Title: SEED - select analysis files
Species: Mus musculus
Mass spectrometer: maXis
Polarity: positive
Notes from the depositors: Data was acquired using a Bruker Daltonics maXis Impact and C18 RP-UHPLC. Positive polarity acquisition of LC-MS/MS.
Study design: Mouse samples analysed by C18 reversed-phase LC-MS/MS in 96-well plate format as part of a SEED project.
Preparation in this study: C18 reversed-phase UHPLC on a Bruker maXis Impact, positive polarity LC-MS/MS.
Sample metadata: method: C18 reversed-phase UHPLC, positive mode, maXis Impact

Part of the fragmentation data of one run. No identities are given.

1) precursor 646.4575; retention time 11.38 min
strong (>30%): 621.419 563.376 505.334 496.325 467.306 448.299 447.292 438.791 438.288 409.268 389.250 380.244 371.241 233.175 175.133 117.092
medium (5-30%): 380.744 331.207 313.197 255.154 226.948 157.105

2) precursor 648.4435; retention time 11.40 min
strong (>30%): 648.442
medium (5-30%): 563.375 505.331 447.293 409.267
weak (<5%): 621.421 506.336 496.331 467.814 467.308 448.299 438.791 438.287 429.285 389.250 380.246 331.212 313.199 226.951 175.132 157.106 117.090

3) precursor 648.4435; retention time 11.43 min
strong (>30%): 648.443
medium (5-30%): 621.419 563.375 447.295 380.248
weak (<5%): 564.377 525.352 505.335 496.334 467.312 448.295 438.791 438.287 409.768 409.269 390.252 389.249 371.240 331.207 313.195 175.131 117.091

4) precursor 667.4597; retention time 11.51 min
strong (>30%): 667.456 648.779 648.448 648.105 226.951 158.963
medium (5-30%): 649.112 621.410 563.375 447.294 438.292 409.766 409.268 389.248 380.245 362.923 298.973 175.131 175.031 117.092 90.976 87.045

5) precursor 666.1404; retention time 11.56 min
strong (>30%): 563.376 226.950 158.963 90.977
medium (5-30%): 663.428 661.447 648.443 648.117 621.417 554.368 506.339 505.327 467.303 447.292 438.786 438.291 389.250 351.228 313.195 186.122 175.133 87.047

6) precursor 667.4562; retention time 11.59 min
strong (>30%): 667.457
medium (5-30%): 648.776 648.447 648.107 621.420 563.377 505.339 447.299 438.294 409.267 389.250 226.951 158.963 117.089 90.976
weak (<5%): 496.330 467.309 429.284 380.246 331.209 233.174 87.045

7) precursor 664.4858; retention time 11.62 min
strong (>30%): 621.415 505.334 467.311 447.292 438.287 409.267 380.248 226.950 158.962
medium (5-30%): 661.456 563.372 554.382 496.332 467.820 438.785 390.250 389.249 351.220 233.173 175.132 90.977 87.044

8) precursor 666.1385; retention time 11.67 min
strong (>30%): 621.415 563.377 505.336 467.314 447.291 438.290 389.250 226.951 175.131 158.964 117.091
medium (5-30%): 525.358 496.834 496.328 438.788 409.270 380.748 380.244 371.241 331.207 313.199 186.124

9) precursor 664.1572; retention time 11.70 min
strong (>30%): 621.413 563.377 525.353 505.333 496.328 467.805 467.308 447.295 438.789 438.284 409.770 409.264 389.250 313.198 233.174 226.949 175.129 158.965 117.090
medium (5-30%): 496.836 371.241 87.043

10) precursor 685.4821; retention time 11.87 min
strong (>30%): 679.464 668.127 667.793 667.460 621.418 563.376 496.335 447.293 438.294 409.268 389.248 226.955 175.130 175.034 158.961 117.090
medium (5-30%): 622.423 506.335 505.341 380.249 243.939 176.066

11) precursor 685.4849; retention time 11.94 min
strong (>30%): 679.462 667.452 621.420 563.379 525.347 505.335 496.330 467.308 447.291 438.286 409.267 389.253 380.247 371.238 351.226 313.200 226.952 186.124 175.132 158.964 117.089 87.044

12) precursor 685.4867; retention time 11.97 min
strong (>30%): 679.459 667.451 621.423 563.375 505.334 496.840 496.330 467.307 447.289 438.290 409.269 389.252 380.245 371.240 233.173 226.950 186.123 175.133 158.962 157.121 117.092 87.046
